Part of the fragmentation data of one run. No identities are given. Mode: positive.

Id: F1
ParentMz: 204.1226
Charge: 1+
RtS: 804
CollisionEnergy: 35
peaks:
  144.876: 100
  84.895: 58
  59.953: 7

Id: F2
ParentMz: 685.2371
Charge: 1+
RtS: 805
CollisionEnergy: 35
peaks:
  672.037: 12
  667.096: 2
  640.888: 100
  624.944: 4
  610.674: 2
  594.919: 7
  517.150: 5
  505.038: 2
  494.535: 11
  492.916: 64
  480.305: 4
  474.956: 8
  448.735: 6
  432.917: 5
  360.838: 2

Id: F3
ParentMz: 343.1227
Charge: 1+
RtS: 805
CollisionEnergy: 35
peaks:
  334.359: 10
  325.804: 4
  324.905: 100
  322.835: 5
  317.664: 6
  306.791: 2
  299.299: 2
  293.866: 4
  246.950: 7
  180.805: 6
  162.799: 15
  158.099: 3

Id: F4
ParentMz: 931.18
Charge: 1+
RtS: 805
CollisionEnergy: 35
peaks:
  914.890: 12
  741.172: 28
  738.829: 66
  588.978: 13
  548.813: 49
  546.771: 100
  429.092: 28
  315.023: 15

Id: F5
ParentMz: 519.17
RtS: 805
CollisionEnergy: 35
peaks:
  509.999: 52
  469.865: 100
  387.223: 50
  369.236: 58
  367.771: 41
  343.153: 46
  275.283: 14
  260.196: 31

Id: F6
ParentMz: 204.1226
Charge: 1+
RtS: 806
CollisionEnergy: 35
peaks:
  145.006: 100
  84.898: 56
  59.896: 7

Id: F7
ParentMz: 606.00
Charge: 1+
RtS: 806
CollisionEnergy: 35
peaks:
  596.883: 14
  589.375: 49
  588.461: 100
  571.011: 28
  568.825: 25
  557.329: 29
  553.429: 10
  548.485: 28
  546.644: 11
  541.482: 12
  509.925: 80
  490.279: 33
  486.425: 19
  484.295: 67
  474.257: 16
  472.325: 12
  465.920: 51
  460.299: 11
  437.795: 7
  393.968: 16
  388.310: 7
  387.204: 16
  369.234: 9
  331.229: 17
  294.328: 20

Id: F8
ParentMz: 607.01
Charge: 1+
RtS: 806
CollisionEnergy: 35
peaks:
  599.058: 4
  589.360: 9
  588.330: 9
  571.232: 5
  570.501: 3
  524.993: 2
  508.141: 2
  501.470: 4
  484.321: 11
  439.075: 100
  421.095: 10
  394.839: 2
  387.066: 5
  369.243: 5

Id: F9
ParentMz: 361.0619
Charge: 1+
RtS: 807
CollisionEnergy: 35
peaks:
  168.973: 100

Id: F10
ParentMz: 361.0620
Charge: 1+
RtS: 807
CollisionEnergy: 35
peaks:
  168.960: 100

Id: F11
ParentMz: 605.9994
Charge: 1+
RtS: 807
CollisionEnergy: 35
peaks:
  597.458: 46
  596.766: 24
  589.520: 28
  588.270: 58
  587.419: 100
  562.349: 11
  543.621: 12
  535.383: 36
  526.519: 34
  525.342: 68
  510.980: 27
  501.421: 77
  493.038: 16
  490.383: 38
  483.926: 15
  460.396: 21
  456.282: 28
  447.243: 15
  438.108: 47
  437.070: 54
  436.106: 8
  417.439: 25
  409.364: 10
  394.336: 20
  387.298: 26
  375.454: 73
  373.311: 24
  365.359: 14
  323.890: 49
  306.172: 10
  303.870: 7

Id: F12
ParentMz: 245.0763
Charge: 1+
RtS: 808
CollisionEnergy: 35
peaks:
  226.984: 6
  208.996: 5
  132.926: 2
  112.916: 100

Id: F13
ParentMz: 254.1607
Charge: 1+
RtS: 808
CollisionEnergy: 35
peaks:
  237.208: 54
  220.088: 5
  212.147: 5
  195.087: 100
  194.181: 74

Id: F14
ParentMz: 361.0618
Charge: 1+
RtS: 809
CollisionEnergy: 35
peaks:
  169.040: 100

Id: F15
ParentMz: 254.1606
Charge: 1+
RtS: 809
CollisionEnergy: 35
peaks:
  237.151: 48
  220.191: 5
  212.187: 4
  195.162: 100
  194.092: 65

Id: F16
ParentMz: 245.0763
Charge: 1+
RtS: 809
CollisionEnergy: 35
peaks:
  227.083: 6
  209.044: 5
  179.078: 2
  112.982: 100

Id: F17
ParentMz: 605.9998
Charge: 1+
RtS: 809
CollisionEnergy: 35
peaks:
  594.283: 21
  588.396: 51
  571.771: 26
  570.304: 30
  549.443: 51
  496.256: 24
  484.190: 16
  474.072: 35
  468.946: 100
  466.133: 29
  456.202: 16
  454.303: 15
  448.318: 9
  446.321: 24
  406.330: 15
  387.280: 61
  372.117: 13
  351.263: 25
  346.208: 12
  276.307: 15

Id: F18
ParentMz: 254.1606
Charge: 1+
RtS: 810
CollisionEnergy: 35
peaks:
  237.171: 51
  220.122: 4
  212.091: 4
  195.056: 100
  194.080: 65

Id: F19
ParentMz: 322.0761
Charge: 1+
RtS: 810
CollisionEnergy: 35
peaks:
  304.011: 100
  285.919: 39
  276.095: 11

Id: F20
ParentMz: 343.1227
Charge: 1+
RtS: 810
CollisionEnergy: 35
peaks:
  326.018: 2
  324.868: 100
  306.932: 5
  305.914: 2
  180.809: 8
  162.847: 14

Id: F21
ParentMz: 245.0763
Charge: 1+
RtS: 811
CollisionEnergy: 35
peaks:
  227.051: 10
  209.069: 10
  179.081: 5
  155.132: 2
  112.900: 100

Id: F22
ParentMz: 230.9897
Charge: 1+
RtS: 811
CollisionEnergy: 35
peaks:
  213.119: 82
  187.001: 5
  185.031: 100
  152.949: 19
  133.014: 7
  85.937: 9

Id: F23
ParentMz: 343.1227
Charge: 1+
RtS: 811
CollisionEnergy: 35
peaks:
  334.704: 4
  324.998: 100
  324.339: 16
  306.986: 5
  306.229: 2
  270.953: 3
  162.821: 17
  144.833: 2

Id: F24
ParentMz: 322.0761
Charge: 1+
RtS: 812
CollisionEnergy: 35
peaks:
  303.975: 100
  286.026: 37
  276.051: 10

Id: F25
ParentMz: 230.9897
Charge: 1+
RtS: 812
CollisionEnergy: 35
peaks:
  214.015: 41
  212.790: 100
  195.012: 39
  165.800: 12
  157.081: 74
  129.896: 26
  116.070: 33

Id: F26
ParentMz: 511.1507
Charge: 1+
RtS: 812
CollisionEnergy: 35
peaks:
  502.607: 66
  501.909: 99
  492.319: 81
  403.356: 34
  396.474: 43
  386.240: 100

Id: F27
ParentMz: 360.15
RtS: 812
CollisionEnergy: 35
peaks:
  348.748: 8
  343.115: 100
  329.332: 2
  325.062: 6
  324.349: 8
  303.236: 3
  299.235: 2
  289.116: 3
  271.237: 3
  262.260: 7
  185.942: 22
  144.975: 2

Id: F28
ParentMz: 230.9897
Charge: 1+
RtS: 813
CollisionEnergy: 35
peaks:
  213.127: 100
  185.180: 26
  166.942: 13
  127.146: 44
  118.105: 50

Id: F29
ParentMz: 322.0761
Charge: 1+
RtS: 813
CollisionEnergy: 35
peaks:
  303.981: 100
  285.995: 38
  276.082: 11

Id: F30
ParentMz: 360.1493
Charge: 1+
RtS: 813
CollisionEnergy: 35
peaks:
  342.985: 100
  342.259: 3
  339.241: 3
  324.900: 7
  253.867: 2
  185.889: 30
  167.964: 4

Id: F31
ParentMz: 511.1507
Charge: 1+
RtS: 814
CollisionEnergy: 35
peaks:
  493.189: 69
  426.336: 48
  405.651: 100
  315.447: 47

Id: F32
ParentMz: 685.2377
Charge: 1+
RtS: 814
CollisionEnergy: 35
peaks:
  668.136: 12
  650.058: 17
  641.696: 7
  623.593: 3
  611.360: 3
  589.366: 9
  587.786: 2
  553.507: 4
  550.180: 2
  524.291: 3
  515.932: 7
  514.837: 3
  512.486: 4
  505.870: 3
  499.734: 4
  494.106: 12
  491.907: 3
  463.742: 7
  459.287: 5
  450.066: 6
  435.192: 3
  392.389: 2
  365.092: 100
  360.234: 5
  344.161: 11

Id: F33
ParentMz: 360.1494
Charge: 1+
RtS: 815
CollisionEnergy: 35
peaks:
  342.846: 100
  324.866: 11
  302.365: 2
  253.956: 3
  185.925: 19
  167.937: 2

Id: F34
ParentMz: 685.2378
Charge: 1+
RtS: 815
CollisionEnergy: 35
peaks:
  667.835: 13
  650.107: 48
  641.647: 41
  637.505: 10
  587.198: 12
  566.276: 23
  543.758: 14
  539.242: 17
  494.035: 84
  464.026: 9
  450.108: 6
  449.185: 6
  447.899: 18
  434.975: 22
  365.252: 100
  344.098: 25
  343.067: 22
  328.323: 8
  326.275: 16

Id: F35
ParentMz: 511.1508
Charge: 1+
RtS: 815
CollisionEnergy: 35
peaks:
  492.808: 92
  420.854: 25
  318.888: 44
  315.065: 64
  304.982: 100
  297.920: 34
  295.293: 18

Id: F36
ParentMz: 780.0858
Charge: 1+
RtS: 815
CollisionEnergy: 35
peaks:
  736.463: 45
  584.260: 100
  518.445: 31
  512.695: 33

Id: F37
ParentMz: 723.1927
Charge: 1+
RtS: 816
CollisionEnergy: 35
peaks:
  705.989: 17
  705.096: 28
  686.077: 40
  675.231: 90
  648.492: 13
  642.106: 6
  625.975: 15
  610.567: 17
  607.593: 9
  567.118: 19
  563.347: 16
  555.530: 10
  553.924: 15
  547.615: 21
  531.892: 6
  496.928: 8
  466.414: 16
  449.358: 8
  413.923: 14
  382.172: 13
  381.364: 100

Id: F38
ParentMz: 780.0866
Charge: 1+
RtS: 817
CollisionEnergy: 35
peaks:
  743.651: 100
  693.368: 20
  482.179: 21

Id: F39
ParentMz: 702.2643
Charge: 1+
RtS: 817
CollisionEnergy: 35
peaks:
  555.303: 27
  550.739: 21
  528.212: 100
  381.305: 97
  360.028: 31

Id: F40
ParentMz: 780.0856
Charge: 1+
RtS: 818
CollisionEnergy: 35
peaks:
  733.913: 100

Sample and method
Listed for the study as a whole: food metagenome, blank sample
MS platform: LTQ-FT (Thermo Fisher Scientific)
Sample: organism: food metagenome; food: Liquid milk
Project: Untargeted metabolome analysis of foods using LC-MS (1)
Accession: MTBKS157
